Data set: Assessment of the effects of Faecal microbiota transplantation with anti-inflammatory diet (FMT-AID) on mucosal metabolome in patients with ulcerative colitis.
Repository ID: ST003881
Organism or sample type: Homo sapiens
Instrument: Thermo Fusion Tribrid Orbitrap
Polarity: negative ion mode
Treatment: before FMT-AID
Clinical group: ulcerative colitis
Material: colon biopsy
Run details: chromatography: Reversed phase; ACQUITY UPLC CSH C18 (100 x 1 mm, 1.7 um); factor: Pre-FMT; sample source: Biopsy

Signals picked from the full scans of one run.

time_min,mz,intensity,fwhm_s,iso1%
0.85,685.1115,3.7e4,7,-
0.85,202.9962,3.3e4,7,-
0.85,534.1363,2.7e4,7,-
0.88,763.1926,8.7e4,7,-
0.88,401.0575,6.8e4,9,-
0.88,291.0125,5.7e4,11,-
0.88,365.0490,5.6e4,12,-
0.88,419.0682,5.3e4,9,-
0.88,346.0727,5.1e4,19,-
0.88,383.0470,4.6e4,9,-
0.88,585.1443,4.2e4,7,-
0.88,245.0070,3.7e4,12,-
0.88,167.9972,2.8e4,19,-
0.88,861.1699,2.7e4,9,-
0.88,518.1366,2.3e4,11,-
0.88,464.1178,1.9e4,28,-
0.88,408.0241,1.6e4,7,-
0.88,247.0227,1.6e4,9,-
0.88,170.0458,1.4e4,26,-
0.91,261.0019,9.2e4,11,-
0.91,568.1290,9.0e4,12,18
0.91,98.9737,8.2e4,26,-
0.91,152.0022,5.5e4,42,-
0.91,273.0019,5.0e4,11,-
0.91,469.0602,4.6e4,12,-
0.91,500.1263,4.6e4,14,-
0.91,167.8366,4.1e4,21,-
0.91,194.9518,3.8e4,12,-
0.91,451.0497,3.7e4,16,-
0.91,231.8633,3.5e4,18,-
0.91,390.0809,3.5e4,21,-
0.91,169.8336,3.2e4,18,-
0.91,194.9160,2.8e4,7,-
0.91,386.9737,2.5e4,9,-
0.91,330.0598,2.5e4,25,-
0.91,259.0305,2.2e4,23,-
0.91,290.9452,2.1e4,7,-
0.91,283.8348,1.9e4,25,-
0.91,96.9806,1.9e4,30,-
0.91,276.9969,1.9e4,7,-
0.91,116.9207,1.9e4,9,-
0.91,145.9235,1.8e4,9,-
0.91,387.0813,1.8e4,19,-
0.91,258.9866,1.8e4,7,-
0.91,283.0607,1.8e4,23,-
0.91,549.0632,1.7e4,7,-
0.91,617.2056,1.6e4,7,-
0.94,122.9756,8.7e4,11,-
0.94,406.0670,6.7e4,14,-
0.94,476.9583,6.5e4,11,-
0.94,197.8950,5.6e4,12,-
0.94,336.0162,5.2e4,28,-
0.94,574.9357,4.7e4,9,-
0.94,290.0107,4.6e4,16,-
0.94,382.0312,4.5e4,30,-
0.94,290.0883,4.4e4,23,-
0.94,294.9278,4.2e4,14,-
0.94,358.9479,3.8e4,30,-
0.94,602.0300,3.6e4,7,-
0.94,140.9862,3.4e4,42,-
0.94,319.0438,3.2e4,30,-
0.94,178.9402,2.7e4,12,-
0.94,383.8089,2.7e4,9,-
0.94,428.0577,2.6e4,16,-
0.94,268.9835,2.5e4,16,-
0.94,428.8475,2.5e4,7,-
0.94,552.9537,2.4e4,7,-
0.94,158.9253,2.3e4,16,-
0.94,198.8931,1.7e4,7,-
0.94,526.0350,1.7e4,9,-
0.94,318.0944,1.6e4,7,-
0.94,102.0195,1.6e4,27,-
0.94,351.0272,1.3e4,9,-
0.94,308.9785,1.2e4,30,-
0.97,208.9622,8.7e4,26,-
0.97,319.8115,7.3e4,12,-
0.97,341.0046,7.1e4,28,-
0.97,198.9179,6.0e4,12,-
0.97,96.9799,5.3e4,25,-
0.97,252.9053,5.2e4,12,-
0.97,159.9652,5.1e4,11,-
0.97,126.9801,4.9e4,39,-
0.97,321.8086,4.9e4,12,-
0.97,96.9713,4.7e4,21,-
0.97,510.8595,3.9e4,7,-
0.97,280.9931,3.9e4,11,-
0.97,246.9863,3.9e4,9,-
0.97,396.8876,3.5e4,21,-
0.97,356.9904,3.2e4,39,-
0.97,194.9423,3.2e4,11,-
0.97,330.8705,3.1e4,23,-
0.97,168.9907,2.9e4,35,-
0.97,194.9166,2.8e4,7,-
0.97,237.0032,2.7e4,12,-
0.97,343.0203,2.7e4,21,-
0.97,306.9393,2.2e4,7,-
0.97,162.9566,2.2e4,19,-
0.97,443.8120,2.0e4,9,-
0.97,266.9678,2.0e4,23,-
0.97,489.0421,2.0e4,23,-
0.97,138.8899,2.0e4,9,-
0.97,365.8169,1.9e4,7,-
0.97,371.0152,1.9e4,23,-
0.97,254.9024,1.8e4,37,-
0.97,464.0037,1.8e4,9,-
0.97,369.9771,1.7e4,28,-
0.97,560.0793,1.6e4,18,-
0.97,286.8433,1.6e4,32,-
0.97,124.9913,1.5e4,34,-
0.97,526.8245,1.5e4,7,-
0.97,298.0240,1.5e4,18,-
0.97,496.0031,1.3e4,7,-
0.99,116.9512,9.1e4,30,-
0.99,350.9502,5.4e4,7,-
0.99,261.8054,4.1e4,44,-
0.99,232.9396,3.8e4,14,-
0.99,701.1921,3.8e4,11,-
0.99,326.0650,3.4e4,14,-
0.99,442.1205,3.2e4,7,-
0.99,301.0525,2.8e4,50,-
0.99,214.9963,2.6e4,11,-
0.99,389.9534,2.4e4,21,-
0.99,258.9768,1.9e4,42,-
0.99,267.0116,1.9e4,9,-
0.99,199.9693,1.7e4,32,-
0.99,196.0286,1.5e4,32,-
0.99,310.9788,1.5e4,35,-
1.02,192.0337,8.3e4,16,-
1.02,257.8792,7.0e4,11,-
1.02,244.0229,6.9e4,5,-
1.02,71.0137,5.9e4,14,-
1.02,259.8763,5.2e4,11,-
1.02,331.9480,4.0e4,12,-
1.02,173.5382,3.8e4,9,-
1.02,247.0937,3.8e4,12,-
1.02,221.9026,3.3e4,27,-
1.02,80.9825,1.9e4,37,-
1.02,80.9666,1.9e4,19,-
1.02,273.0384,1.8e4,34,-
1.05,427.0512,8.7e4,11,-
1.05,148.0437,7.0e4,5,-
1.05,187.0420,6.9e4,11,-
1.05,359.0483,6.3e4,9,-
1.05,203.0674,6.2e4,11,-
1.05,116.0716,6.0e4,5,-
1.05,174.0408,5.0e4,5,-
1.05,173.0931,4.2e4,9,-
1.05,211.0014,3.4e4,50,-
1.05,357.0707,3.4e4,9,-
1.05,317.0378,3.0e4,7,-
1.05,383.1145,2.8e4,7,-
1.05,197.7780,2.6e4,5,-
1.05,126.9981,2.1e4,23,-
1.05,316.0347,1.9e4,35,-
1.05,360.0703,1.6e4,18,-
1.05,332.0213,1.2e4,23,-
1.08,241.8163,9.3e4,28,-
1.08,377.0842,6.3e4,9,-
1.08,125.0010,5.9e4,23,-
1.08,439.0164,4.8e4,11,-
1.08,503.0924,4.5e4,11,-
1.08,481.0916,2.6e4,9,-
1.08,360.9983,2.6e4,14,-
1.08,355.0553,2.6e4,11,-
1.08,443.1077,1.9e4,11,-
1.08,280.0364,1.6e4,9,-
1.08,409.0390,1.6e4,21,-
1.11,241.0120,7.7e4,51,-
1.11,150.0124,5.3e4,32,-
1.11,298.9106,4.2e4,34,-
1.11,190.9730,3.6e4,28,-
1.11,118.9483,3.1e4,32,-
1.11,245.8105,3.0e4,27,-
1.11,243.0277,2.6e4,55,-
1.11,347.9429,1.5e4,11,-
1.11,98.0246,1.4e4,444,-
1.14,294.9991,8.3e4,37,-
1.14,287.9582,4.3e4,14,-
1.14,268.8704,4.1e4,27,-
1.14,415.0414,2.2e4,27,-
1.14,254.9369,1.8e4,35,-
1.14,247.0268,1.6e4,12,-
1.14,303.9530,1.3e4,14,-
1.14,445.8879,1.2e4,16,-
1.17,378.9815,6.4e4,41,-
1.17,152.9958,3.3e4,44,-
1.17,341.0298,3.2e4,12,-
1.17,209.8085,2.0e4,32,-
1.17,274.9706,1.8e4,25,-
1.17,259.0310,1.8e4,39,-
1.17,398.9980,1.6e4,11,-
1.17,383.8088,1.6e4,18,-
1.17,434.8644,1.3e4,18,-
1.17,278.8992,1.3e4,21,-
1.17,198.8882,1.2e4,34,-
1.17,372.9474,1.1e4,18,-
1.20,206.8700,3.8e4,32,-
1.20,268.9682,1.8e4,23,-
1.20,459.0677,1.4e4,32,-
1.20,151.8741,1.3e4,35,-
